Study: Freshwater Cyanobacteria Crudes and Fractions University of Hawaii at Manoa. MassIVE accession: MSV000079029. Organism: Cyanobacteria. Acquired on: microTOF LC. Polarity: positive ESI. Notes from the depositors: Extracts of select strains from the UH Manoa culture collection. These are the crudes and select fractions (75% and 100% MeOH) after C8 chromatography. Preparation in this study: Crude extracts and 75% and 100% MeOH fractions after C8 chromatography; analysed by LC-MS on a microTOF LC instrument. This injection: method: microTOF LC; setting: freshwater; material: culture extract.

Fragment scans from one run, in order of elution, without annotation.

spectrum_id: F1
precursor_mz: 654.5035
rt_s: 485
x: [218.0363,225.1339,243.1166,252.2354,308.2648,357.1119,366.1916,487.1284,487.3676,492.2914,515.3984,537.8224,547.1762,551.2994,559.0647,561.8264,572.4833,596.7264,637.4974,650.5418,651.4793,654.4945]
intensity: [15,10,9,13,10,12,11,9,13,9,14,10,9,10,11,9,11,11,9,11,10,100]

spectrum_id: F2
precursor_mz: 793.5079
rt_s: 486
x: [198.9818,216.9893,239.2410,301.2099,302.2175,313.2810,325.2356,327.2275,372.2424,415.2328,465.2582,489.2644,511.2589,537.2812,551.4042,553.1570,676.7271,697.9175,734.7668,786.4639,791.4805,793.5111]
intensity: [28,6,5,9,6,13,6,8,6,6,5,10,6,6,9,6,5,6,5,6,6,100]

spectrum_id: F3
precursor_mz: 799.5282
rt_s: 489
x: [174.0756,184.0722,195.0149,198.9666,314.2842,341.3761,378.2932,441.2970,551.5326,603.5507,625.5016,627.4937,668.5222,695.1248,707.3122,781.5020,786.4282,790.9753,795.5101,796.5374,797.5539,799.5276]
intensity: [22,20,19,24,40,22,21,26,31,20,25,18,19,19,21,32,24,22,37,23,100,66]

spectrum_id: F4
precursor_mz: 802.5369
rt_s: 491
x: [195.0060,203.1180,216.0267,313.2767,358.1004,441.2993,442.2965,464.1219,496.2170,580.9950,606.2003,622.4669,627.5051,631.5007,632.5017,640.4847,735.4409,793.4694,798.5701,799.5324,800.5891,802.5471]
intensity: [56,19,24,28,24,76,44,22,20,24,24,26,19,27,21,56,22,28,33,68,44,100]

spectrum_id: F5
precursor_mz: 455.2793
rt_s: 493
x: [150.1255,162.0535,173.0762,263.2464,315.1702,319.2168,323.8575,327.1122,329.1359,345.8071,353.2316,355.0911,360.0210,393.3555,413.2647,414.2851,420.8241,437.2088,453.2005,455.2796]
intensity: [11,16,9,13,25,7,8,18,15,17,11,9,5,17,19,32,9,13,15,100]

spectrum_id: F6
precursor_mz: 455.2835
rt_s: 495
x: [297.6800,301.1324,313.2090,315.1617,322.8717,326.1675,337.3717,339.0715,342.8735,350.8634,366.4234,373.2886,384.3054,404.9703,409.3049,413.2750,414.2912,422.3947,423.3386,437.2222,453.3634,455.2779]
intensity: [4,9,14,35,7,7,16,11,8,5,12,10,7,6,7,40,14,7,6,9,8,100]

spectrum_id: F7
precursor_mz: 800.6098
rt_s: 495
x: [184.0777,195.0041,327.2736,381.2996,441.2971,442.3119,487.2691,520.4178,525.8416,537.4529,595.4969,605.5322,622.4971,629.4753,640.4769,641.4985,642.5613,694.9399,701.7414,797.5558,798.5353,800.6150]
intensity: [23,39,15,20,100,22,17,18,18,17,16,21,17,26,46,15,15,16,18,69,24,30]

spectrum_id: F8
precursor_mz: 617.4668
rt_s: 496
x: [212.9215,226.0530,254.9457,269.9388,317.2382,363.0876,363.2820,367.2414,378.8638,393.9727,413.9868,415.9606,432.9805,449.4223,469.7972,540.0071,580.5034,615.4270,615.5748,615.7487,615.8594,617.4681]
intensity: [5,6,5,6,5,7,5,5,5,5,7,6,6,5,6,17,10,6,6,7,5,100]

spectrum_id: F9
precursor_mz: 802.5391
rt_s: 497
x: [184.0761,234.0486,344.0194,395.2416,421.1511,427.2297,441.3010,442.2964,443.3015,472.8280,596.6953,605.5482,613.3783,640.4797,641.4876,679.4329,765.4578,783.4635,785.8384,799.5402,800.5930,802.5417]
intensity: [24,18,14,15,16,15,57,37,14,17,15,13,13,34,19,17,14,13,15,39,22,100]

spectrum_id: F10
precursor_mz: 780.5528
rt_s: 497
x: [177.1674,246.1775,310.2357,311.2305,326.2480,328.2661,346.2619,365.1311,545.1204,564.4783,576.4711,583.4714,592.5295,605.5480,606.5209,613.4822,618.5015,654.5020,689.7905,763.5014,777.4991,779.0092]
intensity: [25,25,61,100,25,39,48,27,27,36,32,30,25,26,31,25,29,48,30,26,30,30]

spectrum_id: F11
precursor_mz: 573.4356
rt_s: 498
x: [196.0042,240.9150,247.2388,259.0948,279.0635,295.1887,296.2629,297.2513,298.2412,322.8745,348.1939,389.0939,461.8177,475.3402,478.8210,479.3792,486.5658,491.8248,494.3586,524.3224,570.3264,573.4366]
intensity: [4,3,2,2,3,2,5,2,3,3,3,4,3,3,3,3,3,3,2,3,4,100]

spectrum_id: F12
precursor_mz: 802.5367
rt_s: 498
x: [184.0797,271.1340,276.1004,288.0694,313.2797,398.1618,432.7285,441.2982,442.3027,499.2747,526.3387,629.4797,640.4926,641.4976,651.4143,654.4114,663.9365,669.5329,755.4474,799.5329,800.5532,802.5371]
intensity: [68,14,11,11,29,13,15,72,17,12,11,12,14,21,15,16,15,14,13,25,42,100]
